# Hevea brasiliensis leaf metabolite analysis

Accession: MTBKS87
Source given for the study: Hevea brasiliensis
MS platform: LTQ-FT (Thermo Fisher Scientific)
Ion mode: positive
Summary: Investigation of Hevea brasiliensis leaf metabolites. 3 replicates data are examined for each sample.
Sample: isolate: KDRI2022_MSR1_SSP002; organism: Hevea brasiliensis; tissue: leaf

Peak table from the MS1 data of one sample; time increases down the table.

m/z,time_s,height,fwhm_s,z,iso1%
610.275,421,1.3e4,25,-,-
1123.643,421,6.4e3,12,-,-
443.071,421,4.9e3,15,-,-
223.416,421,4.6e3,17,-,-
495.125,421,3.9e3,22,-,-
822.409,421,3.8e3,17,-,-
553.261,422,5.4e3,20,-,-
360.150,424,1.8e4,12,-,-
316.160,424,1.2e4,6,-,-
330.140,424,1.1e4,6,-,-
540.947,424,5.0e3,25,-,-
608.268,424,4.7e3,17,-,-
752.338,424,3.8e3,10,-,-
475.166,425,2.5e4,6,1,19
271.188,425,1.8e4,25,-,-
249.206,425,1.3e4,6,-,-
247.079,425,7.4e3,5,-,-
821.407,425,7.0e3,17,2,97
266.233,425,6.3e3,6,-,-
459.209,425,5.5e3,8,-,-
271.183,425,4.2e3,24,-,-
492.186,427,1.1e4,6,-,-
497.141,427,1.0e4,8,-,-
497.131,427,9.9e3,8,-,-
492.177,427,7.9e3,13,-,-
405.458,427,4.3e3,17,-,-
1120.730,428,4.9e3,20,-,-
607.265,430,1.5e4,29,-,-
1118.723,430,1.5e4,27,-,-
321.109,430,1.3e4,8,-,-
304.641,430,1.2e4,34,-,-
249.206,430,9.0e3,20,-,-
304.634,430,7.2e3,14,-,-
811.377,430,6.9e3,34,-,-
667.186,430,5.4e3,9,-,-
331.107,430,5.2e3,11,-,-
662.185,432,2.5e4,8,-,-
217.068,432,1.8e4,8,-,-
379.039,432,1.3e4,21,-,-
321.113,432,1.2e4,8,-,-
625.276,432,1.1e4,67,-,-
258.090,432,1.1e4,6,-,-
645.188,432,8.7e3,11,-,-
258.093,432,7.9e3,9,-,-
305.136,432,6.4e3,66,-,-
381.036,432,6.0e3,18,-,-
331.099,432,5.7e3,11,-,-
299.134,432,5.6e3,8,-,-
664.107,434,2.1e4,7,-,-
345.077,434,1.7e4,7,-,-
664.086,434,1.5e4,6,-,-
291.128,434,1.2e4,8,-,-
622.219,434,1.2e4,8,-,-
349.111,434,6.9e3,17,-,-
668.162,434,6.6e3,12,-,-
610.300,434,3.7e3,14,-,-
361.071,436,9.3e3,12,-,-
540.612,436,8.1e3,14,-,-
811.906,436,7.1e3,15,-,-
377.047,436,4.3e3,11,-,-
811.881,436,4.2e3,10,-,-
379.029,436,4.0e3,79,-,-
311.988,437,4.2e3,17,-,-
1101.696,439,1.8e4,37,1,61
501.077,440,1.2e4,26,-,-
348.024,442,1.2e4,6,-,-
505.011,443,5.1e3,8,-,-
626.279,445,4.9e3,25,-,-
540.947,447,4.4e3,23,-,-
271.188,448,9.5e3,9,-,-
811.403,448,9.4e3,148,-,-
553.594,448,5.8e3,15,-,-
306.995,448,5.2e3,15,-,-
311.001,448,5.1e3,14,-,-
332.134,449,2.3e4,12,1,13
348.024,449,2.3e4,9,-,-
610.260,449,1.6e4,163,1,15
311.995,449,1.5e4,66,1,18
483.029,449,1.4e4,6,-,-
249.206,449,1.3e4,15,-,-
307.994,449,1.2e4,135,-,-
380.029,449,9.8e3,17,-,-
332.127,449,7.2e3,14,-,-
441.006,449,6.3e3,29,-,-
405.208,449,5.5e3,17,-,-
291.032,449,4.8e3,18,-,-
360.150,449,4.8e3,20,-,-
355.025,449,4.7e3,15,-,-
575.041,449,3.8e3,12,-,-
442.022,449,3.8e3,8,-,-
221.013,449,3.6e3,11,-,-
380.023,451,1.0e4,56,-,-
365.105,451,8.5e3,23,-,-
405.197,451,4.1e3,76,-,-
328.979,451,4.0e3,34,-,-
661.015,451,4.0e3,17,-,-
345.079,452,6.1e3,6,-,-
816.986,452,5.4e3,51,-,-
353.003,452,4.4e3,23,-,-
306.997,454,1.7e4,18,-,-
463.001,454,1.6e4,26,-,-
811.921,454,1.3e4,26,-,-
304.641,454,1.2e4,28,2,52
309.991,454,8.7e3,88,-,-
484.983,454,8.4e3,24,-,-
441.014,454,7.2e3,32,-,-
765.285,454,6.9e3,31,-,-
619.004,454,6.0e3,32,-,-
332.046,454,5.2e3,11,-,-
617.051,454,4.1e3,28,-,-
334.996,454,3.6e3,6,-,-
553.261,456,8.7e3,23,-,-
814.989,456,5.0e3,43,-,-
348.024,459,1.7e4,20,-,-
1123.646,459,4.3e3,54,1,80
405.459,460,5.0e3,20,-,-
311.001,462,5.2e3,20,-,-
309.094,466,6.6e3,6,-,-
377.032,466,4.8e3,83,-,-
365.106,468,4.1e3,16,-,-
306.997,469,1.4e4,19,-,-
457.050,469,8.5e3,16,-,-
480.060,469,7.9e3,20,-,-
345.079,469,5.6e3,11,-,-
478.966,469,5.2e3,23,-,-
540.946,469,4.9e3,20,-,-
553.596,471,7.4e3,32,-,-
364.055,471,4.3e3,9,-,-
610.212,471,4.3e3,27,-,-
405.458,471,3.7e3,6,-,-
308.089,473,1.3e4,36,-,-
505.011,473,7.0e3,37,-,-
405.208,473,4.6e3,12,2,45
330.073,477,1.1e4,23,-,-
236.184,477,9.2e3,40,-,-
304.634,477,6.3e3,38,-,-
612.209,477,4.8e3,34,-,-
309.004,477,4.4e3,6,-,-
308.085,479,1.7e4,36,-,-
304.641,479,9.9e3,16,-,-
355.025,479,5.5e3,19,-,-
525.040,479,5.0e3,14,-,-
405.208,479,4.8e3,30,-,-
659.061,479,4.4e3,17,-,-
499.061,479,4.1e3,12,-,-
271.188,482,1.5e4,34,-,-
236.184,482,8.4e3,9,-,-
1124.650,482,3.9e3,82,-,-
311.001,483,4.6e3,30,-,-
379.039,486,1.4e4,24,-,-
615.175,486,4.0e3,24,-,-
271.188,488,1.6e4,24,1,18
469.354,488,1.3e4,68,-,-
753.067,488,6.0e3,8,-,-
304.636,488,5.9e3,7,-,-
755.064,488,4.5e3,25,-,-
309.004,488,4.0e3,16,-,-
330.073,490,9.4e3,15,1,20
266.233,490,8.8e3,55,-,-
310.087,490,5.7e3,10,-,-
271.183,490,3.9e3,79,-,-
491.336,496,5.5e3,11,-,-
236.184,498,5.6e3,9,-,-
821.407,499,1.2e4,73,-,-
304.641,499,8.3e3,19,-,-
377.042,504,1.9e4,27,-,-
491.336,504,7.5e3,8,1,38
304.634,504,6.5e3,32,-,-
405.459,504,4.0e3,34,-,-
309.004,504,3.9e3,19,-,-
470.357,504,3.9e3,12,-,-
311.995,506,1.2e4,19,-,-
304.641,506,9.4e3,50,2,51
607.256,506,3.7e3,11,1,41
540.947,509,4.9e3,50,-,-
311.995,512,1.1e4,16,-,-
821.908,512,1.0e4,74,-,-
553.596,512,9.2e3,22,-,-
608.268,514,4.4e3,17,-,-
570.325,514,4.0e3,63,-,-
271.188,517,1.5e4,36,-,-
379.039,517,1.4e4,32,-,-
631.263,517,8.0e3,30,1,39
822.409,517,5.8e3,68,-,-
540.612,517,5.8e3,33,-,-
330.073,517,5.7e3,17,-,-
361.074,517,5.0e3,6,-,-
348.070,517,4.4e3,9,-,-
309.004,517,4.4e3,6,-,-
356.119,518,6.1e3,8,-,-
356.119,523,7.9e3,8,-,-
361.074,523,6.6e3,8,-,-
843.455,523,6.0e3,36,1,50
553.261,525,8.5e3,47,3,69
607.265,526,1.6e4,82,-,-
491.336,526,1.0e4,30,1,37
304.642,526,8.9e3,6,-,-
470.357,526,5.0e3,24,-,-
291.130,526,4.6e3,13,-,-
304.645,526,3.7e3,13,-,-
